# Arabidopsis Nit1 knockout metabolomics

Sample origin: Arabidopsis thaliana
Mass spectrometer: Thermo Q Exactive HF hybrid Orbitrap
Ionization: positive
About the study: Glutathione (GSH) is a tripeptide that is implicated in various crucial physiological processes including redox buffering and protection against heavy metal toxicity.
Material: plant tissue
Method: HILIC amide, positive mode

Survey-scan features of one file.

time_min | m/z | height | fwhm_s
2.81 | 178.0899 | 1.1e6 | 12
2.81 | 88.5168 | 1.1e6 | 6
2.82 | 412.1212 | 1.5e6 | 6
2.82 | 371.0946 | 8.2e5 | 6
2.83 | 132.1384 | 2.2e6 | 3
2.83 | 109.0762 | 1.3e6 | 3
2.84 | 100.0758 | 7.2e6 | 7
2.84 | 114.1279 | 5.4e6 | 3
2.85 | 144.9823 | 5.3e6 | 16
2.86 | 204.1135 | 1.4e6 | 2
2.86 | 121.0762 | 9.0e5 | 2
2.87 | 298.1865 | 4.6e6 | 6
2.87 | 281.1598 | 2.2e6 | 6
2.87 | 388.2005 | 1.3e6 | 4
2.87 | 181.0861 | 1.2e6 | 6
2.88 | 368.0838 | 2.5e6 | 5
2.88 | 119.1068 | 2.0e6 | 5
2.88 | 347.0614 | 1.7e6 | 9
2.88 | 427.0827 | 1.6e6 | 5
2.88 | 225.0966 | 8.9e5 | 2
2.89 | 111.0918 | 3.4e6 | 2
2.89 | 142.0977 | 3.3e6 | 2
2.91 | 81.0336 | 6.4e6 | 3
2.91 | 130.1228 | 1.7e6 | 3
2.92 | 229.2611 | 1.1e6 | 4
2.92 | 365.0917 | 8.8e5 | 5
2.93 | 386.1212 | 7.3e6 | 9
2.93 | 119.0493 | 4.5e6 | 4
2.93 | 91.0544 | 3.6e6 | 9
2.93 | 790.2770 | 2.7e6 | 5
2.93 | 219.1129 | 2.7e6 | 2
2.93 | 192.0420 | 2.6e6 | 4
2.93 | 427.1576 | 2.3e6 | 2
2.93 | 200.0920 | 2.1e6 | 4
2.93 | 460.2182 | 1.4e6 | 2
2.93 | 179.0704 | 1.4e6 | 4
2.93 | 92.0370 | 1.3e6 | 5
2.93 | 224.0682 | 1.1e6 | 4
2.93 | 366.2125 | 1.1e6 | 2
2.93 | 149.0236 | 8.6e5 | 8
2.93 | 226.0044 | 7.9e5 | 2
2.93 | 266.1028 | 7.7e5 | 2
2.93 | 221.0094 | 9.4e5 | 3
2.94 | 130.0864 | 3.6e6 | 1
2.94 | 86.0965 | 7.8e5 | 3
2.96 | 225.0627 | 7.3e6 | 3
2.96 | 432.1869 | 5.8e6 | 9
2.96 | 207.0538 | 3.7e6 | 3
2.96 | 207.0746 | 2.4e6 | 4
2.96 | 242.1027 | 2.2e6 | 7
2.96 | 101.0367 | 1.8e6 | 7
2.96 | 225.1384 | 1.7e6 | 6
2.96 | 568.2396 | 1.4e6 | 8
2.96 | 101.0389 | 1.1e6 | 7
2.96 | 193.0497 | 1.0e6 | 8
2.96 | 190.1077 | 9.8e5 | 4
2.96 | 811.2066 | 9.5e5 | 4
2.96 | 210.0526 | 8.4e5 | 3
2.96 | 207.1203 | 8.1e5 | 7
2.97 | 225.0863 | 5.3e6 | 4
2.97 | 795.2326 | 2.2e6 | 10
2.97 | 194.1175 | 1.4e6 | 2
2.98 | 221.0057 | 9.7e5 | 8
2.98 | 229.2574 | 9.4e5 | 9
3.00 | 198.1128 | 2.6e6 | 6
3.00 | 92.0370 | 1.3e6 | 4
3.00 | 175.0756 | 1.1e6 | 7
3.00 | 197.1174 | 8.2e5 | 8
3.00 | 538.2290 | 6.1e6 | 7
3.00 | 598.2501 | 2.3e6 | 6
3.00 | 117.0734 | 1.6e6 | 3
3.00 | 137.0599 | 7.7e5 | 6
3.00 | 227.1643 | 7.6e5 | 6
3.02 | 95.0605 | 4.5e6 | 2
3.03 | 192.0692 | 1.1e6 | 8
3.03 | 114.0551 | 1.0e6 | 10
3.04 | 141.0409 | 3.1e6 | 5
3.04 | 124.0871 | 1.9e6 | 19
3.04 | 135.1169 | 4.2e6 | 2
3.05 | 224.0770 | 2.4e6 | 19
3.05 | 204.1135 | 2.1e6 | 3
3.05 | 296.1708 | 1.8e6 | 12
3.05 | 195.0655 | 1.1e6 | 6
3.06 | 388.2053 | 2.8e6 | 7
3.06 | 97.0762 | 2.5e6 | 3
3.06 | 100.1122 | 2.1e6 | 2
3.06 | 563.2246 | 1.1e6 | 2
3.06 | 114.0915 | 1.0e6 | 4
3.06 | 563.2969 | 7.9e5 | 2
3.08 | 128.1072 | 2.4e6 | 2
3.08 | 119.0857 | 2.0e6 | 7
3.09 | 95.0857 | 6.5e6 | 6
3.09 | 135.1170 | 5.8e6 | 5
3.09 | 149.0963 | 4.4e6 | 7
3.09 | 189.1276 | 4.2e6 | 7
3.09 | 161.1327 | 4.2e6 | 7
3.09 | 88.0758 | 3.2e6 | 6
3.09 | 425.1578 | 2.7e6 | 7
3.09 | 405.2319 | 2.5e6 | 7
3.09 | 123.0806 | 2.2e6 | 7
3.09 | 180.1022 | 2.1e6 | 4
3.09 | 179.1433 | 2.0e6 | 7
3.09 | 113.0599 | 2.0e6 | 7
3.09 | 432.2598 | 1.6e6 | 7
3.09 | 105.0700 | 1.5e6 | 4
3.09 | 151.0756 | 1.0e6 | 9
3.09 | 147.1170 | 1.0e6 | 7
3.10 | 163.1119 | 4.0e6 | 7
3.10 | 310.1500 | 2.1e6 | 11
3.10 | 122.0966 | 1.2e6 | 4
3.10 | 102.0916 | 1.1e6 | 4
3.10 | 121.1014 | 7.8e5 | 14
3.11 | 100.0759 | 7.3e6 | 7
3.12 | 107.0857 | 8.1e5 | 7
3.12 | 381.1146 | 4.3e6 | 10
3.12 | 144.9823 | 4.2e6 | 32
3.12 | 346.0774 | 3.1e6 | 10
3.12 | 124.0871 | 2.5e6 | 7
3.12 | 118.0653 | 2.3e6 | 19
3.12 | 85.0286 | 1.7e6 | 5
3.12 | 189.0397 | 1.0e6 | 19
3.12 | 450.2129 | 9.7e5 | 3
3.13 | 88.0759 | 3.1e6 | 8
3.13 | 127.0391 | 1.1e6 | 12
3.14 | 180.0869 | 2.7e6 | 7
3.15 | 133.0795 | 2.2e6 | 2
3.15 | 102.1028 | 1.9e6 | 2
3.15 | 99.0806 | 1.0e6 | 11
3.15 | 341.1714 | 7.6e5 | 5
3.17 | 84.0445 | 1.6e6 | 16
3.17 | 506.2060 | 1.5e6 | 2
3.17 | 506.2789 | 1.2e6 | 2
3.17 | 241.1434 | 2.6e6 | 7
3.17 | 473.1453 | 1.2e6 | 2
3.17 | 104.0571 | 7.7e5 | 2
3.18 | 426.1764 | 8.8e5 | 9
3.19 | 175.0604 | 5.8e6 | 5
3.19 | 373.1287 | 1.6e6 | 10
3.19 | 167.0704 | 9.3e5 | 5
3.19 | 357.0669 | 9.0e5 | 7
3.20 | 210.0974 | 1.7e6 | 6
3.20 | 172.0606 | 7.9e5 | 8
3.21 | 268.2639 | 2.2e6 | 3
3.21 | 99.0918 | 1.8e6 | 2
3.21 | 125.1075 | 8.9e5 | 3
3.22 | 412.1212 | 5.1e6 | 6
3.22 | 119.0527 | 2.6e6 | 8
3.22 | 223.1333 | 1.9e6 | 7
3.22 | 176.0379 | 1.9e6 | 19
3.22 | 145.0497 | 1.8e6 | 15
3.22 | 88.5150 | 9.2e5 | 7
3.22 | 204.0871 | 9.1e5 | 9
3.22 | 399.1261 | 7.6e5 | 7
3.22 | 227.0664 | 7.6e5 | 7
3.23 | 240.1445 | 4.4e6 | 8
3.23 | 85.0286 | 2.0e6 | 8
3.23 | 133.0318 | 9.3e5 | 2
3.24 | 165.1276 | 1.5e6 | 9
3.24 | 114.1028 | 1.2e6 | 2
3.24 | 193.0864 | 1.2e6 | 6
3.25 | 453.1729 | 4.8e6 | 2
3.25 | 223.1181 | 2.4e6 | 9
3.25 | 163.0603 | 1.1e6 | 9
3.25 | 263.1793 | 8.9e5 | 1
3.25 | 169.0610 | 8.6e5 | 19
3.25 | 371.2071 | 8.4e5 | 7
3.25 | 139.0504 | 8.3e5 | 10
3.25 | 486.3066 | 6.1e6 | 2
3.25 | 439.1569 | 1.2e6 | 2
3.26 | 319.2231 | 2.3e6 | 3
3.27 | 83.0605 | 2.9e6 | 2
3.27 | 174.1028 | 2.6e6 | 3
3.27 | 83.0857 | 2.2e6 | 2
3.27 | 92.0370 | 1.0e6 | 3
3.27 | 137.0599 | 9.5e5 | 6
3.28 | 191.1432 | 2.3e6 | 6
3.28 | 130.0653 | 1.6e6 | 6
3.28 | 196.0973 | 1.5e6 | 3
3.28 | 163.0756 | 1.1e6 | 6
3.28 | 142.0501 | 8.6e5 | 10
3.28 | 366.2127 | 7.9e5 | 7
3.28 | 87.0442 | 7.6e5 | 3
3.28 | 83.0605 | 4.4e6 | 2
3.28 | 126.0664 | 2.7e6 | 6
3.28 | 418.2077 | 2.4e6 | 6
3.28 | 184.0972 | 1.7e6 | 5
3.28 | 286.2745 | 1.5e6 | 2
3.28 | 97.0286 | 1.4e6 | 12
3.28 | 341.0560 | 1.3e6 | 6
3.29 | 69.0449 | 4.3e6 | 2
3.29 | 220.1084 | 2.0e6 | 5
3.30 | 232.1196 | 1.2e6 | 3
3.32 | 133.0319 | 5.5e6 | 3
3.32 | 221.1161 | 1.4e6 | 5
3.32 | 90.0551 | 1.0e6 | 5
3.33 | 202.1076 | 4.3e6 | 5
3.33 | 282.1550 | 2.4e6 | 10
3.33 | 103.0755 | 9.7e5 | 5
3.33 | 228.0833 | 7.6e5 | 8
3.33 | 302.1240 | 7.6e5 | 3
